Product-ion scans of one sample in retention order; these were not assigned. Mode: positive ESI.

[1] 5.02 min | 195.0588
(68.989,3%)
(70.903,7%)
(83.010,8%)
(90.899,3%)
(108.996,5%)
(110.028,30%)
(123.002,7%)
(132.921,5%)
(138.029,100%)
(139.028,7%)
(142.917,5%)
(150.935,6%)
(195.059,29%)

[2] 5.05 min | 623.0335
(331.939,12%)
(351.943,6%)
(393.961,15%)
(413.968,12%)
(415.963,11%)
(455.981,12%)
(457.979,7%)
(475.988,18%)
(477.985,21%)
(478.982,6%)
(540.003,84%)
(541.007,8%)
(558.014,31%)
(623.032,100%)

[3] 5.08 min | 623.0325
(289.924,6%)
(331.937,6%)
(393.961,15%)
(395.953,5%)
(413.968,14%)
(415.961,11%)
(455.984,13%)
(457.973,5%)
(475.988,17%)
(477.983,31%)
(540.003,80%)
(541.008,9%)
(558.015,36%)
(623.034,100%)

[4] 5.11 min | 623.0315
(289.924,5%)
(329.940,5%)
(331.939,10%)
(351.946,5%)
(393.962,22%)
(413.966,11%)
(415.965,11%)
(455.979,14%)
(475.987,20%)
(477.981,40%)
(540.004,87%)
(541.003,9%)
(558.013,37%)
(623.032,100%)

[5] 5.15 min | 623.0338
(331.941,8%)
(351.947,5%)
(353.943,6%)
(393.960,15%)
(413.967,10%)
(415.962,12%)
(455.982,14%)
(457.982,6%)
(475.989,18%)
(477.984,34%)
(540.003,93%)
(541.006,10%)
(558.014,29%)
(623.033,100%)

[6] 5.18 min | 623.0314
(331.939,10%)
(351.947,11%)
(393.960,15%)
(413.965,15%)
(415.961,11%)
(455.984,13%)
(457.977,5%)
(475.988,16%)
(477.984,33%)
(478.987,6%)
(540.004,87%)
(541.005,12%)
(558.014,34%)
(623.034,100%)

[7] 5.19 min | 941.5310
(89.010,4%)
(105.022,5%)
(138.970,4%)
(176.039,4%)
(941.528,100%)

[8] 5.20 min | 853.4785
(128.911,3%)
(133.045,4%)
(156.040,4%)
(853.479,100%)

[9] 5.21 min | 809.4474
(228.960,5%)
(377.198,3%)
(552.528,5%)
(586.131,3%)
(809.452,100%)

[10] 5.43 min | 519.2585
(104.946,3%)
(107.923,2%)
(128.911,3%)
(186.964,3%)
(268.974,3%)
(517.369,23%)
(519.259,100%)

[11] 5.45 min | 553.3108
(89.012,5%)
(228.960,5%)
(251.026,21%)
(307.094,45%)
(308.095,10%)
(363.159,100%)
(364.163,21%)
(365.162,6%)
(419.226,29%)
(420.237,8%)
(475.291,10%)
(476.295,4%)
(550.623,4%)
(551.352,9%)

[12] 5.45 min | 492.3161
(104.948,3%)
(186.963,5%)
(203.054,3%)
(251.026,31%)
(252.025,5%)
(307.093,48%)
(308.099,6%)
(309.095,3%)
(363.162,100%)
(364.165,22%)
(365.164,4%)
(419.228,18%)
(420.224,5%)
(475.284,6%)

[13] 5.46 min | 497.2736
(186.966,4%)
(268.976,4%)
(309.104,7%)
(441.208,37%)
(442.214,8%)
(479.165,4%)
(497.274,100%)

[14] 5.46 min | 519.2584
(104.947,2%)
(128.914,1%)
(155.046,1%)
(186.963,3%)
(228.958,1%)
(251.027,1%)
(517.366,72%)
(519.259,100%)

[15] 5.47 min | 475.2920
(128.913,3%)
(184.858,2%)
(228.956,1%)
(251.024,24%)
(252.032,3%)
(269.038,2%)
(307.091,22%)
(308.095,5%)
(363.160,25%)
(364.162,6%)
(419.232,2%)
(473.340,100%)

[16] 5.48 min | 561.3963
(184.862,5%)
(228.957,5%)
(363.162,5%)
(519.258,25%)
(520.263,10%)
(559.517,8%)
(561.396,100%)

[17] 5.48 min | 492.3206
(70.012,2%)
(104.946,3%)
(107.921,2%)
(251.025,37%)
(252.030,3%)
(307.092,62%)
(308.095,5%)
(363.160,100%)
(364.165,21%)
(365.170,2%)
(419.224,16%)
(420.235,4%)
(441.209,2%)
(475.288,6%)

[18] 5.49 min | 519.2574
(104.947,2%)
(355.196,1%)
(363.169,1%)
(517.365,22%)
(519.257,100%)

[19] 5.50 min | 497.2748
(107.920,3%)
(164.908,3%)
(186.965,3%)
(195.060,4%)
(253.029,3%)
(308.094,3%)
(441.207,23%)
(442.215,6%)
(497.277,100%)

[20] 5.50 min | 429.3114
(104.948,4%)
(186.966,6%)
(324.310,28%)
(325.317,4%)
(429.310,100%)

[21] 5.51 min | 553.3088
(78.969,2%)
(186.964,2%)
(228.959,3%)
(251.025,19%)
(307.094,56%)
(308.097,8%)
(363.160,100%)
(364.163,21%)
(365.167,3%)
(419.226,30%)
(420.230,7%)
(475.288,3%)
(476.290,3%)
(551.352,4%)

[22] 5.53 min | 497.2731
(155.046,2%)
(186.965,2%)
(308.093,2%)
(363.158,2%)
(364.164,2%)
(441.209,30%)
(442.213,9%)
(497.275,100%)

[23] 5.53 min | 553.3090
(78.969,1%)
(251.025,13%)
(252.029,2%)
(307.094,43%)
(308.098,6%)
(363.160,100%)
(364.162,20%)
(365.164,2%)
(419.226,19%)
(420.228,8%)
(421.235,1%)
(475.300,4%)
(476.296,2%)
(550.617,2%)

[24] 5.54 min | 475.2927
(147.083,3%)
(174.983,3%)
(251.024,80%)
(252.027,15%)
(307.093,100%)
(308.097,22%)
(309.097,2%)
(363.160,100%)
(364.164,19%)
(365.164,3%)
(381.177,3%)
(419.227,8%)
(420.230,3%)
(473.341,35%)

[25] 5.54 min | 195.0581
(83.009,9%)
(110.028,15%)
(123.001,10%)
(132.920,5%)
(138.027,100%)
(195.059,32%)

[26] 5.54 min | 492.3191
(147.080,2%)
(251.024,35%)
(252.028,4%)
(307.093,62%)
(308.096,12%)
(309.100,2%)
(363.160,100%)
(364.164,28%)
(365.171,3%)
(381.172,2%)
(419.225,23%)
(420.230,5%)
(441.213,3%)
(475.289,4%)

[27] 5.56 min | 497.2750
(104.947,3%)
(128.911,1%)
(186.965,1%)
(235.025,1%)
(251.026,1%)
(308.094,2%)
(309.103,3%)
(337.091,1%)
(364.170,2%)
(365.162,2%)
(385.144,1%)
(441.209,26%)
(442.215,4%)
(497.274,100%)

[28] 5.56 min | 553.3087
(78.971,1%)
(228.961,1%)
(251.025,20%)
(252.029,3%)
(307.093,49%)
(308.095,7%)
(363.160,100%)
(364.164,21%)
(365.167,2%)
(381.172,2%)
(419.227,28%)
(420.232,7%)
(475.293,5%)
(476.300,2%)

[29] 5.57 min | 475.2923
(251.025,90%)
(252.029,12%)
(269.040,3%)
(307.094,100%)
(308.097,18%)
(309.101,4%)
(325.104,2%)
(363.160,79%)
(364.164,19%)
(365.165,2%)
(381.171,2%)
(419.228,8%)
(420.227,3%)
(473.341,18%)

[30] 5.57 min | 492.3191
(147.080,2%)
(251.024,31%)
(252.028,5%)
(307.092,57%)
(308.097,12%)
(309.101,2%)
(363.161,100%)
(364.164,21%)
(365.167,3%)
(419.227,21%)
(420.228,7%)
(421.236,2%)
(441.210,3%)
(475.292,4%)

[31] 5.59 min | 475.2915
(174.986,3%)
(251.025,84%)
(252.028,8%)
(253.034,2%)
(307.092,100%)
(308.097,22%)
(309.095,2%)
(325.099,2%)
(363.160,81%)
(364.164,20%)
(365.169,3%)
(419.224,4%)
(420.232,3%)
(473.339,15%)

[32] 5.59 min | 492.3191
(104.948,3%)
(128.914,2%)
(251.025,26%)
(252.029,6%)
(307.093,69%)
(308.096,14%)
(363.160,100%)
(364.163,20%)
(365.169,3%)
(419.228,23%)
(420.232,6%)
(421.230,2%)
(441.209,5%)
(475.291,4%)

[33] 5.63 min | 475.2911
(80.897,4%)
(104.946,5%)
(147.081,12%)
(251.025,100%)
(252.027,16%)
(269.044,5%)
(307.093,97%)
(308.097,18%)
(309.100,5%)
(363.161,83%)
(364.165,15%)
(365.163,6%)
(419.227,5%)

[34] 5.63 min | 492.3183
(162.015,5%)
(176.037,4%)
(251.025,38%)
(252.029,4%)
(307.093,77%)
(308.094,6%)
(337.087,3%)
(363.160,100%)
(364.163,24%)
(365.168,6%)
(419.225,38%)
(420.226,5%)
(475.290,4%)
(476.291,4%)

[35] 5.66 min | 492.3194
(104.949,10%)
(128.916,7%)
(140.033,6%)
(184.860,6%)
(186.967,9%)
(244.931,7%)
(251.025,28%)
(252.024,6%)
(307.093,60%)
(308.097,14%)
(363.159,100%)
(364.162,17%)
(419.229,22%)
(441.213,4%)

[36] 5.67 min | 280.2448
(91.007,81%)
(97.027,54%)
(98.930,79%)
(116.942,52%)
(157.064,48%)
(176.959,100%)
(194.968,63%)
(203.060,60%)
(208.091,51%)

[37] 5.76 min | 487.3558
(104.948,4%)
(244.103,3%)
(305.148,2%)
(363.162,4%)
(485.105,13%)
(487.355,100%)

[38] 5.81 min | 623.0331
(228.961,5%)
(289.922,5%)
(393.962,11%)
(413.968,12%)
(415.959,10%)
(455.980,11%)
(457.979,5%)
(475.988,16%)
(477.982,30%)
(478.986,4%)
(540.004,63%)
(541.011,9%)
(558.013,23%)
(623.032,100%)

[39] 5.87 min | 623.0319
(228.960,7%)
(331.940,9%)
(351.948,7%)
(393.961,12%)
(413.971,12%)
(415.963,12%)
(455.982,19%)
(457.975,6%)
(475.989,13%)
(477.985,32%)
(540.002,84%)
(541.008,10%)
(558.012,40%)
(623.032,100%)

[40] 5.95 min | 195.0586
(83.011,9%)
(110.028,21%)
(111.033,5%)
(138.027,100%)
(139.032,7%)
(195.059,30%)

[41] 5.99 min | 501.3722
(104.948,11%)
(128.913,4%)
(184.860,7%)
(186.966,11%)
(268.980,4%)
(337.091,3%)
(498.282,6%)
(501.373,100%)

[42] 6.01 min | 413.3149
(104.948,14%)
(107.923,4%)
(128.914,10%)
(184.858,21%)
(186.964,5%)
(188.937,4%)
(329.228,4%)
(413.315,100%)

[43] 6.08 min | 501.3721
(104.947,24%)
(128.915,5%)
(175.002,7%)
(184.858,29%)
(186.966,23%)
(188.969,5%)
(228.957,6%)
(242.824,6%)
(268.980,8%)
(311.184,5%)
(337.092,8%)
(346.775,6%)
(498.276,7%)
(501.371,100%)

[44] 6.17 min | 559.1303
(184.858,40%)
(225.021,13%)
(228.960,20%)
(266.872,5%)
(284.795,5%)
(301.193,32%)
(302.198,7%)
(305.128,6%)
(346.775,8%)
(356.056,5%)
(357.055,12%)
(519.256,19%)
(557.410,6%)
(559.127,100%)

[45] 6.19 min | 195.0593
(95.004,7%)
(108.994,6%)
(110.028,21%)
(123.002,16%)
(138.029,100%)
(139.032,5%)
(195.059,18%)

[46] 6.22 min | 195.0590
(83.010,11%)
(108.997,5%)
(110.029,23%)
(123.003,9%)
(138.028,100%)
(139.031,7%)
(195.060,32%)

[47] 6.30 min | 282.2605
(83.035,61%)
(88.028,77%)
(97.055,67%)
(109.056,96%)
(116.068,100%)

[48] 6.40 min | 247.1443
(80.897,6%)
(107.013,8%)
(107.923,8%)
(124.047,100%)
(125.050,8%)
(148.052,16%)
(165.084,8%)
(184.857,13%)

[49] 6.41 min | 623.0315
(184.859,13%)
(331.938,8%)
(393.959,16%)
(411.974,6%)
(413.971,14%)
(415.965,10%)
(455.977,13%)
(475.987,17%)
(477.982,32%)
(540.002,94%)
(541.008,12%)
(558.014,34%)
(602.022,7%)
(623.034,100%)

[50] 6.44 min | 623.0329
(184.858,16%)
(331.933,8%)
(351.949,8%)
(352.931,6%)
(393.964,15%)
(413.974,11%)
(415.963,9%)
(455.979,12%)
(475.987,19%)
(477.980,34%)
(540.002,100%)
(541.005,5%)
(558.016,32%)
(623.032,89%)

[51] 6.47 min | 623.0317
(184.859,13%)
(331.941,8%)
(351.946,7%)
(393.957,23%)
(413.966,15%)
(415.963,12%)
(455.978,7%)
(475.987,11%)
(477.982,37%)
(478.972,8%)
(540.003,84%)
(541.006,9%)
(558.012,31%)
(623.033,100%)

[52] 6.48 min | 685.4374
(107.922,3%)
(181.050,3%)
(184.860,11%)
(185.862,6%)
(186.858,3%)
(284.792,4%)
(346.774,6%)
(446.710,3%)
(519.255,19%)
(520.258,4%)
(682.437,3%)
(685.436,100%)

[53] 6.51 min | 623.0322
(184.860,14%)
(331.941,10%)
(351.949,6%)
(393.963,10%)
(413.967,7%)
(415.963,11%)
(455.982,12%)
(457.975,5%)
(475.987,18%)
(477.982,24%)
(540.003,72%)
(541.008,9%)
(558.014,16%)
(623.032,100%)

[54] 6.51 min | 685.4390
(184.859,9%)
(195.069,3%)
(242.823,6%)
(285.789,2%)
(286.795,3%)
(346.772,6%)
(447.702,3%)
(519.258,22%)
(520.261,5%)
(685.436,100%)

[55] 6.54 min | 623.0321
(184.859,18%)
(185.856,6%)
(331.939,10%)
(355.058,6%)
(393.961,15%)
(413.964,11%)
(415.964,8%)
(455.980,11%)
(475.986,18%)
(477.985,29%)
(540.005,90%)
(541.003,12%)
(558.018,30%)
(623.031,100%)

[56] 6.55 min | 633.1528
(80.894,6%)
(184.858,12%)
(223.036,6%)
(227.014,4%)
(285.803,3%)
(301.042,4%)
(329.231,12%)
(346.772,11%)
(355.057,5%)
(357.060,4%)
(361.007,6%)
(631.397,5%)
(631.455,4%)
(633.152,100%)

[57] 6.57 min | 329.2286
(104.948,12%)
(162.874,5%)
(184.859,100%)
(185.859,18%)
(186.195,8%)
(327.367,11%)
(329.231,13%)

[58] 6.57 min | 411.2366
(104.947,18%)
(181.053,5%)
(182.863,4%)
(184.859,23%)
(266.868,4%)
(323.151,5%)
(329.228,100%)
(330.233,21%)
(409.199,4%)

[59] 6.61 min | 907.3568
(119.042,1%)
(247.144,2%)
(284.795,1%)
(446.711,1%)
(566.654,1%)
(887.377,1%)
(907.358,100%)

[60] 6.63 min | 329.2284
(104.947,11%)
(184.859,100%)
(185.860,10%)
(186.858,5%)
(202.874,7%)
(282.262,5%)
(326.366,9%)
(327.366,15%)
(329.232,4%)

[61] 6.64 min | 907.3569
(184.860,4%)
(247.144,5%)
(284.798,5%)
(446.703,4%)
(608.620,4%)
(907.357,100%)

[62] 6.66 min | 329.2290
(80.896,6%)
(184.859,100%)
(185.858,10%)
(327.367,17%)
(329.230,4%)

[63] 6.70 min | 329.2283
(82.895,10%)
(104.946,8%)
(149.022,7%)
(151.038,5%)
(184.859,100%)
(185.858,7%)
(186.854,6%)
(202.874,5%)
(326.363,8%)
(327.366,17%)

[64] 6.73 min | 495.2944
(104.947,2%)
(123.000,2%)
(184.859,14%)
(185.859,2%)
(186.967,2%)
(197.049,2%)
(242.827,2%)
(301.118,2%)
(329.231,3%)
(346.769,2%)
(413.259,11%)
(414.265,2%)
(441.210,2%)
(495.296,100%)

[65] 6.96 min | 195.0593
(96.992,6%)
(110.027,18%)
(123.005,14%)
(138.028,100%)
(139.036,6%)
(195.058,32%)

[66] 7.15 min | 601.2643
(80.896,3%)
(181.052,3%)
(182.861,3%)
(184.859,17%)
(186.964,4%)
(337.087,2%)
(519.257,100%)
(520.261,43%)
(521.263,6%)
(543.470,2%)
(599.200,3%)

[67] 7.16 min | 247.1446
(80.895,8%)
(82.894,6%)
(107.015,5%)
(124.046,100%)
(125.049,4%)
(148.050,20%)
(184.861,13%)

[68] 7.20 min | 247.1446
(80.896,6%)
(104.949,17%)
(107.017,9%)
(107.918,6%)
(124.045,100%)
(125.049,11%)
(148.050,39%)
(165.077,11%)
(166.976,5%)
(184.860,29%)

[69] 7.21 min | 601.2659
(104.948,6%)
(175.003,4%)
(184.859,19%)
(185.857,3%)
(186.965,4%)
(266.870,5%)
(284.796,2%)
(337.090,3%)
(519.257,100%)
(520.263,26%)
(521.263,6%)
(598.331,2%)
(598.504,2%)
(599.493,3%)

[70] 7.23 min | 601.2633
(104.948,2%)
(134.966,2%)
(184.858,11%)
(186.967,4%)
(242.823,3%)
(266.872,3%)
(268.976,3%)
(284.795,3%)
(346.790,2%)
(519.257,100%)
(519.392,4%)
(520.263,32%)
(521.267,6%)
(599.502,4%)

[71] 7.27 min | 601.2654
(104.950,3%)
(107.923,3%)
(184.859,21%)
(186.968,3%)
(266.872,4%)
(295.877,3%)
(343.206,3%)
(346.774,3%)
(519.257,100%)
(520.261,37%)
(521.264,5%)
(543.474,2%)
(599.464,3%)
(599.507,3%)

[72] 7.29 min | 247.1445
(104.947,11%)
(107.014,10%)
(107.921,6%)
(108.017,7%)
(124.046,100%)
(125.050,12%)
(148.050,28%)
(165.081,5%)
(166.975,11%)
(184.859,18%)

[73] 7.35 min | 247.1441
(80.896,12%)
(83.011,5%)
(104.948,6%)
(107.016,8%)
(124.047,100%)
(148.052,30%)
(184.860,22%)
(245.079,6%)

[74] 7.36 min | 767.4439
(102.080,5%)
(184.859,6%)
(186.964,4%)
(268.978,3%)
(269.849,3%)
(284.796,3%)
(346.776,5%)
(353.182,3%)
(519.257,19%)
(685.438,100%)
(686.440,48%)
(687.435,17%)
(688.440,3%)
(765.413,6%)

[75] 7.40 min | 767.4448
(102.083,7%)
(104.946,5%)
(184.861,2%)
(186.968,3%)
(244.931,3%)
(266.873,3%)
(304.961,2%)
(366.810,3%)
(519.257,11%)
(520.254,5%)
(685.438,100%)
(686.441,43%)
(687.447,11%)
(765.413,3%)

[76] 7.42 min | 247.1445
(80.897,10%)
(104.949,8%)
(124.046,100%)
(125.050,5%)
(148.049,14%)
(165.081,8%)
(166.974,15%)
(184.858,17%)

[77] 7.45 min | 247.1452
(80.897,7%)
(82.894,5%)
(107.018,7%)
(124.047,100%)
(125.050,6%)
(148.052,22%)
(165.081,10%)
(166.979,8%)
(184.860,15%)

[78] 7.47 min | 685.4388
(184.857,1%)
(519.261,3%)
(520.259,1%)
(685.439,100%)

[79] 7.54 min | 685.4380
(519.257,3%)
(520.261,1%)
(685.439,100%)

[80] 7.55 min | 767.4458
(102.083,11%)
(104.947,3%)
(184.859,2%)
(188.936,2%)
(191.035,3%)
(237.089,3%)
(271.953,3%)
(366.809,3%)
(519.258,7%)
(520.246,2%)
(685.437,100%)
(686.443,42%)
(687.438,11%)
(765.445,3%)

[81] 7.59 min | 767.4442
(102.085,5%)
(104.949,3%)
(163.040,2%)
(184.860,3%)
(301.044,3%)
(323.140,3%)
(519.253,8%)
(520.260,6%)
(587.549,3%)
(685.439,100%)
(686.443,51%)
(687.441,13%)
(765.426,3%)
(765.512,2%)

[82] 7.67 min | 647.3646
(186.965,1%)
(233.090,2%)
(237.084,2%)
(242.824,1%)
(266.875,2%)
(323.148,2%)
(337.084,2%)
(587.545,5%)
(588.549,1%)
(644.518,2%)
(644.611,2%)
(645.476,2%)
(645.530,1%)
(647.365,100%)

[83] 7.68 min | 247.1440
(80.897,9%)
(82.896,6%)
(104.947,12%)
(124.046,100%)
(125.050,5%)
(148.052,34%)
(165.080,6%)
(166.084,6%)
(184.859,7%)
(189.089,10%)

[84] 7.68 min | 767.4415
(102.080,8%)
(104.946,3%)
(106.921,2%)
(175.002,3%)
(184.856,2%)
(249.089,2%)
(519.257,11%)
(520.271,2%)
(685.364,2%)
(685.437,100%)
(686.440,44%)
(687.447,16%)
(688.436,2%)
(765.421,5%)

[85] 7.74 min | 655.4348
(255.113,3%)
(268.975,3%)
(337.096,3%)
(338.093,3%)
(417.231,5%)
(445.265,22%)
(446.268,6%)
(460.289,75%)
(461.291,29%)
(462.290,3%)
(478.296,4%)
(495.266,3%)
(587.549,3%)
(655.434,100%)

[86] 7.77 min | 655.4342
(104.947,7%)
(176.036,5%)
(184.858,8%)
(261.049,4%)
(337.087,4%)
(443.284,5%)
(445.262,23%)
(446.268,7%)
(460.286,94%)
(461.294,38%)
(462.295,9%)
(519.259,6%)
(653.395,5%)
(655.434,100%)

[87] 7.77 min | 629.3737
(104.945,9%)
(155.983,4%)
(156.953,5%)
(184.859,6%)
(186.968,6%)
(187.966,4%)
(209.046,4%)
(237.091,4%)
(348.883,4%)
(474.313,6%)
(519.250,4%)
(626.528,4%)
(627.527,8%)
(629.373,100%)

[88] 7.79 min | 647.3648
(123.000,1%)
(184.858,2%)
(186.963,2%)
(235.105,1%)
(251.101,1%)
(337.086,3%)
(519.267,2%)
(587.547,2%)
(588.555,2%)
(589.558,1%)
(608.422,17%)
(609.422,7%)
(645.501,2%)
(647.364,100%)

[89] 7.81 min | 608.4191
(104.945,3%)
(118.929,2%)
(123.000,4%)
(132.947,2%)
(175.003,2%)
(184.856,4%)
(186.974,4%)
(195.067,2%)
(268.977,3%)
(283.246,2%)
(309.116,2%)
(337.094,2%)
(605.533,2%)
(608.422,100%)

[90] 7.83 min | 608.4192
(104.946,1%)
(123.001,2%)
(132.949,2%)
(175.003,2%)
(176.031,1%)
(179.034,1%)
(184.856,4%)
(186.968,2%)
(196.963,1%)
(197.052,1%)
(249.150,1%)
(284.801,2%)
(605.412,2%)
(608.418,100%)

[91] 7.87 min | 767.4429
(102.083,5%)
(104.948,3%)
(107.924,2%)
(162.016,2%)
(186.966,3%)
(228.958,3%)
(235.103,3%)
(519.253,7%)
(608.419,3%)
(685.437,100%)
(686.440,53%)
(687.452,14%)
(765.417,3%)
(765.623,3%)

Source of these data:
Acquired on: impact HD
Setting: anaerobic
Medium: diluted BHI
Run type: medium control
Extract: 50% methanol-water
Treatment: coffee extract
Time: 48 h
Title: Human Gut Bacteria Pilot Biotransformation
Tags: Anaerobic bacteria, human gut microbiome
Repository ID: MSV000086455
